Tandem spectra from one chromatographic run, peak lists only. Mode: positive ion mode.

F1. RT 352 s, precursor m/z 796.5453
# +++ [> 33 %]
796.5493
# ++ [8–33 %]
165.0936
# + [≤ 8 %]
794.3637,792.9648,791.5739,791.0953,770.8306,752.3674,727.0840,711.1906,597.2885,513.2982,471.7568,448.4102,384.7143,371.1524,292.2166,287.1697,281.1317,251.1820,195.1187,175.1348,175.0989,173.1340,143.0907,133.0864,109.0993,87.0426

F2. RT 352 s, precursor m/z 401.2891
# +++ [> 33 %]
401.2897
# ++ [8–33 %]
356.9970,240.1228,163.1448,157.1001,109.1021
# + [≤ 8 %]
399.3139,399.2778,399.2320,361.0719,345.1739,332.9674,301.1662,273.0106,217.1919,143.0829,86.0950,81.0299

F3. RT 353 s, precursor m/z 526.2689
# +++ [> 33 %]
526.2715,465.2491,405.2249
# ++ [8–33 %]
524.2871,523.2905,466.2480,463.2634,406.2317,403.2483,346.2138,345.1991,263.2005,203.1787,161.1334,147.1160,133.0988
# + [≤ 8 %]
523.2336,512.4168,511.3994,467.2458,464.2563,411.1602,385.1875,285.1819,204.1839,177.1132,123.1157,119.0854

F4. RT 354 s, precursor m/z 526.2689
# +++ [> 33 %]
526.2712,465.2440,405.2267,345.2027
# ++ [8–33 %]
524.2852,523.2845,466.2474,463.2728,407.2257,406.2243,346.2108,203.1759,147.1134,133.1007,121.1000,119.0830
# + [≤ 8 %]
403.2519,286.1822,285.1718,199.1333,161.1329,149.1302,133.0850,109.1047,107.0829,95.0861,89.0584,81.0678

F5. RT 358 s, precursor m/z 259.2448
# +++ [> 33 %]
259.2432,240.2307,230.2452
# ++ [8–33 %]
231.2457,212.2341
# + [≤ 8 %]
256.8529,244.1223,241.2343,232.2432,230.2125,230.0987,213.2363,199.0890,156.8390,155.9376,144.9831,95.0891,90.0540,86.0585,85.1037

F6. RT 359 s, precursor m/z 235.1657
# +++ [> 33 %]
235.1688
# ++ [8–33 %]
179.1064
# + [≤ 8 %]
219.1372,200.9292,192.9491,180.1082,170.9103,150.0642

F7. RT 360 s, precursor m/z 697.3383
# +++ [> 33 %]
697.3472,695.3607
# ++ [8–33 %]
637.3194,636.3415,635.3461,517.2783,221.1398,213.1242,145.0983,133.0830,121.0974,89.0574
# + [≤ 8 %]
694.0645,693.4845,693.3483,669.7043,638.3370,578.3467,576.3184,575.3362,487.2393,457.3008,395.2485,239.2300,199.1379,173.1292,159.1162,155.1002

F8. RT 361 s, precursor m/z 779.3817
# +++ [> 33 %]
779.3870
# ++ [8–33 %]
776.8291,723.0508,721.3727,720.3766,719.3561,663.4147,660.3512,659.2292,639.3407,638.3773,599.5657,564.3666,543.2932,539.2906,529.2572,481.2972,479.2766,459.3221,419.2335,389.9032,288.0274,201.1572,177.1109,149.0203,145.1021,89.0582,81.0697

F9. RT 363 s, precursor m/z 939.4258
# +++ [> 33 %]
939.4160
# ++ [8–33 %]
937.5094,879.4001,820.3977,639.3305,599.1195,209.1419,189.0989,159.1176,131.0852,117.0659
# + [≤ 8 %]
898.1663,887.8276,819.3671,793.4448,759.3960,701.3576,667.2880,598.7988,525.2523,498.3042,331.2191,320.0151,255.1370,216.1887,181.0950,143.0780,89.0566

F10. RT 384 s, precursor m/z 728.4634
# +++ [> 33 %]
728.4640,725.3719
# ++ [8–33 %]
726.3787,665.3499,605.3315
# + [≤ 8 %]
725.9518,725.5172,725.2608,666.3557,642.3514,641.3511,606.3323,546.3093,545.3040,507.2779,485.2860,463.2464,435.2256,425.2728,391.1964,363.1861,287.1445,243.1557,199.0921,187.1480,177.1088,171.0661,133.0830

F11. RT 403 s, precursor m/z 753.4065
# +++ [> 33 %]
753.4041
# ++ [8–33 %]
751.5216,751.4216,694.3829,693.3832,691.3991,633.3619,513.3204
# + [≤ 8 %]
750.4766,750.4161,750.1479,692.3990,634.3615,574.3533,573.3508,571.3558,514.3217,454.2949,453.2960,311.2698,291.2278,241.1979,227.1839,177.1107,175.1419,173.1277,161.1315,133.0832

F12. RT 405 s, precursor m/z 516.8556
# +++ [> 33 %]
516.8573,508.3439,417.2416,133.0848,89.0585
# ++ [8–33 %]
509.3438,508.8384,506.3642,505.8606,417.7476,406.2390,333.1899,301.2171,298.1657,287.1761,265.1630,254.1381,232.1296,210.1206,188.1029,177.1110,175.1340,166.0925,144.0704,134.0931,124.0806,117.0913,99.1142

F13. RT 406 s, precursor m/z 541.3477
# +++ [> 33 %]
541.3464
# ++ [8–33 %]
538.8689,530.8535,530.3558,177.1084,133.0836,89.0582
# + [≤ 8 %]
539.3704,538.3181,531.3608,530.2623,463.2491,439.2531,345.2408,331.1751,323.2323,309.1886,298.1683,279.2009,254.1454,232.1254,210.1159,199.1245,166.0897,146.0928,103.0752,93.0683,87.0402

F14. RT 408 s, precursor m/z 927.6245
# +++ [> 33 %]
927.6243
# ++ [8–33 %]
925.4781
# + [≤ 8 %]
925.6772,925.5860,925.3953,924.6729,924.4951,923.6736,923.5801,923.4879,866.4598,865.4503,806.4328,805.4361,746.4114,745.4081,686.3810,685.3911,626.3746,625.3698,565.3495,563.3659,505.3189,222.1399,177.1094,171.1163,133.0843,89.0576

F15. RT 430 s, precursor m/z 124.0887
# +++ [> 33 %]
124.0857
# + [≤ 8 %]
97.0756,83.0619

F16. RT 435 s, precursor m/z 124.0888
# +++ [> 33 %]
124.0860
# + [≤ 8 %]
96.0614

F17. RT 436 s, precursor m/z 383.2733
# +++ [> 33 %]
383.2785
# ++ [8–33 %]
93.0691,91.0514
# + [≤ 8 %]
381.3328,158.0936,109.1006,80.9464

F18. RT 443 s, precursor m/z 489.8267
# +++ [> 33 %]
489.8251
# ++ [8–33 %]
487.3411,478.8280,373.2136,283.2632,188.1012,177.1115,155.0995,133.0847,89.0572
# + [≤ 8 %]
487.8200,487.3049,481.2712,478.3279,409.7053,373.7214,333.1886,320.6886,276.1625,265.1633,232.1278,221.1376,210.1093,166.0911,144.0778,124.0783,102.0674,87.0399

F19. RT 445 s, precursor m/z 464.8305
# +++ [> 33 %]
456.8227,351.2020,254.1393,232.1256,188.1016,166.0928,133.0838,89.0587
# ++ [8–33 %]
464.8321,456.3184,449.3730,437.2220,436.8517,405.3082,352.1958,351.7035,343.3247,340.7246,298.6776,276.1520,232.0827,210.1164,177.1094,175.0881,155.1414,155.0941,117.0881,99.0785

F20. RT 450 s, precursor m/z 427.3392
# +++ [> 33 %]
425.2845
# ++ [8–33 %]
401.3214,398.9907,389.4687,386.7010,297.2529,175.1112,165.1599,123.0823,98.1008,84.0879

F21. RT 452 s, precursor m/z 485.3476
# +++ [> 33 %]
485.3447
# ++ [8–33 %]
427.3468,400.7199,199.1310
# + [≤ 8 %]
482.3728,482.2392,469.2998,467.3737,365.2582,362.3001,342.0840,333.1552,307.1857,289.2806,265.1866,175.1381,172.0215,163.0740,89.0583

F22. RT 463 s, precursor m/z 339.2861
# +++ [> 33 %]
339.2843
# ++ [8–33 %]
149.1355,111.1185,86.0608
# + [≤ 8 %]
337.2695,313.2631,296.2850,295.1398,254.2427,248.9061,225.1926,200.1116,114.0822,97.0653,81.0700

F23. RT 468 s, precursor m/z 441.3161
# +++ [> 33 %]
441.3190
# ++ [8–33 %]
439.3385,321.3097,286.6933,263.2680,204.1846,165.1665,95.0839
# + [≤ 8 %]
426.3528,425.3116,383.3167,381.3013,354.0616,339.2382,299.1441,275.1451,265.2536,261.2518,210.1162,193.1979,177.1088,169.1239,165.9812,151.1458,135.1048,112.0815,83.0836,81.0680

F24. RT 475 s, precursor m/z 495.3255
# +++ [> 33 %]
495.3218,311.2931
# ++ [8–33 %]
493.3347,312.2932,133.0870
# + [≤ 8 %]
493.2603,492.3041,479.3596,457.2784,449.7912,435.3547,434.3402,377.1971,366.0119,309.1859,301.2209,296.1812,283.1754,265.1656,261.1379,221.1371,177.1089,170.9794,155.0929,121.1001,115.1117,89.0558,83.0871

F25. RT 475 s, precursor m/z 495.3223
# +++ [> 33 %]
495.3223
# ++ [8–33 %]
311.2953
# + [≤ 8 %]
493.3497,456.1117,436.3311,435.3855,397.3627,351.2132,326.3129,312.6973,312.2886,309.1884,282.2782,277.2478,272.1967,268.1666,267.1887,189.1618,155.0084,154.0974,149.1301,143.1063,116.0837,99.1112,98.9844,89.0601,89.0393,83.0820

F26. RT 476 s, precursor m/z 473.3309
# +++ [> 33 %]
311.2942
# ++ [8–33 %]
471.3691,471.3325,312.2923,290.2870,289.2928,178.1159,177.1095,166.0888,133.0831,117.0924,107.0781,102.0678,95.0860,89.0561
# + [≤ 8 %]
462.3091,441.2771,309.2199,309.1949,228.1341,221.1331,212.9505,179.1401,137.0047,130.0663,121.0889,118.0932,98.9832

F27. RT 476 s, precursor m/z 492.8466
# +++ [> 33 %]
311.2944
# ++ [8–33 %]
491.3334,490.3605,484.1484,483.9266,483.6648,477.4263,472.2932,431.3062,400.3527,391.1858,377.2111,373.1927,323.1826,312.2987,267.2131,267.1713,237.2209,185.1180,177.1152,155.1829,148.1199,133.0810,133.0369,105.0407,98.9833,95.0816,89.0544

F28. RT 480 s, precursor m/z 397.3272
# +++ [> 33 %]
397.3287
# + [≤ 8 %]
395.3043,381.3195,335.2944,311.3206,311.2885,276.1415,253.0736,215.0865,211.1487,196.1294,187.0520,170.9137,165.9830,125.1303,121.0989,109.0995,101.0946

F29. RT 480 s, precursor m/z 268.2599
# +++ [> 33 %]
268.2612,213.1254,165.0849,140.1511,99.0419,98.9806
# ++ [8–33 %]
227.0915,169.1183,125.0560,80.9723

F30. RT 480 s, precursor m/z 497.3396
# +++ [> 33 %]
495.3447,494.8231,494.4040,494.3479,482.3416,478.4636,477.3482,476.3228,458.3417,449.3707,377.3385,335.2620,331.1706,315.3009,267.1715,227.0820,175.1440,155.0993,141.1660,135.0861,133.0857,124.0873,109.0989,83.0829
# ++ [8–33 %]
299.2722,299.1978,195.1340,85.1019

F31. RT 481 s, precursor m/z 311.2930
# +++ [> 33 %]
309.2574,276.2046,275.2638,270.2760,255.2096,204.0422,201.1091,162.1318,155.1421,151.0078,99.0616,81.0674

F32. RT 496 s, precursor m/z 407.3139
# +++ [> 33 %]
407.3164
# ++ [8–33 %]
405.3211,197.0819,184.0721
# + [≤ 8 %]
405.1667,389.3485,373.7909,361.3479,295.1766,253.1421,240.1178,225.1123,218.1927,211.0966,184.0206,183.0625,169.0761,135.0154,128.1049

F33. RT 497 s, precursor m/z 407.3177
# +++ [> 33 %]
407.3171
# ++ [8–33 %]
197.0813,184.0737
# + [≤ 8 %]
405.3129,405.2372,309.1880,291.3057,281.0789,267.1555,247.1439,247.0875,239.1406,236.9104,225.1208,211.0933,205.1676,196.0785,185.0915,183.0640,172.0841,163.1517,156.0506,155.1424,145.0631,98.9829

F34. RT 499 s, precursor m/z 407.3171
# +++ [> 33 %]
407.3123
# ++ [8–33 %]
405.3148,197.0796,192.0673,173.1255,98.9864
# + [≤ 8 %]
389.0533,323.2187,317.2299,239.1269,238.1102,228.1474,211.1036,184.0655,147.0736

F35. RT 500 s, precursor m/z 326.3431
# +++ [> 33 %]
326.3457
# ++ [8–33 %]
284.2944,282.3147,269.1355,243.2096,230.1771,184.2093,95.0805,88.0734
# + [≤ 8 %]
324.3202,284.1741,244.0942,230.8914,229.1915,198.1295,186.1384,175.1440,130.1197

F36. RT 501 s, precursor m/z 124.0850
# +++ [> 33 %]
124.0855
# + [≤ 8 %]
83.0594

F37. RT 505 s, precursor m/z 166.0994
# +++ [> 33 %]
124.0849
# ++ [8–33 %]
125.0877
# + [≤ 8 %]
151.0164,147.0934,126.0707,122.0555

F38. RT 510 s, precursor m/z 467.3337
# +++ [> 33 %]
467.3373
# + [≤ 8 %]
465.3764,465.3425,464.3816,428.2941,426.7307,417.3815,408.2668,403.3343,349.3522,347.3209,345.3497,345.3117,332.3410,331.3390,329.3208,299.0554,266.0592,262.7086,230.2413,225.0416,192.1810,177.1112,135.1181,135.0741,133.0845,126.1311,98.9818

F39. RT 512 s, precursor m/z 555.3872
# +++ [> 33 %]
555.3833
# ++ [8–33 %]
282.2825
# + [≤ 8 %]
553.8635,553.1570,552.4856,552.3666,551.5621,543.2793,542.8824,375.3303,363.3351,319.2140,313.1964,308.3637,308.2198,303.3038,289.2023,285.2094,285.0042,284.8015,283.2760,262.2542,242.2874,239.2356,200.1642,180.0919,124.1193,81.0276

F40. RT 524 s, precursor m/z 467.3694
# +++ [> 33 %]
467.3751
# ++ [8–33 %]
280.9728
# + [≤ 8 %]
451.3210,428.8195,395.1729,352.7903,331.3334,308.9576,293.1669,285.1297,273.1375,226.0391,217.1934,199.1466,171.1446,155.0866,133.0834,121.1001,87.0806

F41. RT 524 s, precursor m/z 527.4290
# +++ [> 33 %]
527.4290,525.2850
# ++ [8–33 %]
525.3942,149.1272,108.0817
# + [≤ 8 %]
524.8322,524.5916,506.3583,474.3189,471.3837,451.3785,425.1892,406.2230,405.3720,270.1188,234.1822,233.1636,195.1695,177.1089,175.1205,142.0589,136.1149,123.0905,118.0931,109.0708,98.1031,96.0732,90.0684

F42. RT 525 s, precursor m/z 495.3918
# +++ [> 33 %]
98.9829
# ++ [8–33 %]
435.3591,267.1694
# + [≤ 8 %]
457.3406,436.3668,268.1719,116.9921

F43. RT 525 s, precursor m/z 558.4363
# +++ [> 33 %]
124.0858
# ++ [8–33 %]
556.4238,555.4205,233.1741,117.0898
# + [≤ 8 %]
556.5115,487.3334,471.3262,435.3596,433.2379,377.2123,360.2461,302.2540,302.1979,258.1845,198.1275,177.7897,176.1315,175.1331,157.0988,133.0885,126.0603,125.0870,125.0713,123.0886,115.0731,98.9861,81.0320

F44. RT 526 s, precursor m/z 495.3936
# +++ [> 33 %]
98.9828
# ++ [8–33 %]
435.3612,267.1725
# + [≤ 8 %]
457.3337,436.3580,116.9921

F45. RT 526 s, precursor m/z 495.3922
# +++ [> 33 %]
98.9829
# ++ [8–33 %]
436.3628,435.3595,267.1709
# + [≤ 8 %]
457.3384,116.9917

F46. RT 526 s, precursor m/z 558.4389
# +++ [> 33 %]
124.0851
# ++ [8–33 %]
215.1417,186.1226,175.1322,126.0643,125.0857,123.0907,117.0916,98.9822
# + [≤ 8 %]
556.4318,556.3771,555.4241,342.1680,335.0570,313.1973,291.2177,235.1561,233.1737,221.1523,214.1607,157.0888,126.0935,125.0696,118.0719,99.0803,85.1039,82.0328,81.0305

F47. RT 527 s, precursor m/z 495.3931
# +++ [> 33 %]
98.9827
# ++ [8–33 %]
435.3596,267.1718
# + [≤ 8 %]
457.3410,116.9937

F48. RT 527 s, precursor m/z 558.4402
# +++ [> 33 %]
124.0861
# ++ [8–33 %]
186.1231,126.0642,125.0888,117.0904
# + [≤ 8 %]
555.4390,379.3678,331.2084,302.2011,273.1923,267.1670,244.1581,233.1755,215.1488,175.1325,157.1034,123.0903,122.9528,109.0753,108.0826,101.0949,99.0801,98.9828,81.0293

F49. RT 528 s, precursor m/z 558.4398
# +++ [> 33 %]
124.0851
# ++ [8–33 %]
175.1322,126.0667,117.0891,98.9834
# + [≤ 8 %]
545.3756,291.2201,267.1682,233.1738,215.1437,186.1225,157.1044,125.0723,123.0909,118.0920,115.0729,99.0785,81.0298

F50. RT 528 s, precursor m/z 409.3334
# +++ [> 33 %]
409.3340,98.9834
# ++ [8–33 %]
407.3362,184.0692
# + [≤ 8 %]
357.3532,300.2553,299.2726,295.1874,293.2888,276.7090,270.0913,269.1750,253.1456,217.1615,204.1329,197.0742,144.0564,136.1195,133.0621,116.9947,95.0866

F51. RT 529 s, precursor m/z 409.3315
# +++ [> 33 %]
409.3340
# ++ [8–33 %]
407.3319,98.9831
# + [≤ 8 %]
406.2683,380.3010,359.3585,351.2582,328.8594,268.2326,240.1567,226.1195,225.1135,211.0984,198.0948,197.1838,197.0797,185.0645,184.0713,180.1817,171.1240,170.0966,169.0318,166.0517,133.0984,125.0361,123.1203,116.9881,83.0841

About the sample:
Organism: Homo sapiens
Instrument: maXis impact HD
Preparation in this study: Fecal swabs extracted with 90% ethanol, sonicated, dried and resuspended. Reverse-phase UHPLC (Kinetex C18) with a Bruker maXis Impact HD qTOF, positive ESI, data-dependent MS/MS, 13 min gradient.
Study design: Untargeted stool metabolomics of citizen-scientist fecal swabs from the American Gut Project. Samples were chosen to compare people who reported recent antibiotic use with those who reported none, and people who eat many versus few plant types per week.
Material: stool (fecal swab)
Method: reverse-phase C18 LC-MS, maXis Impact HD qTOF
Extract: 90% ethanol-water
Dataset: American Gut Phase 1 - Metabolomics
MassIVE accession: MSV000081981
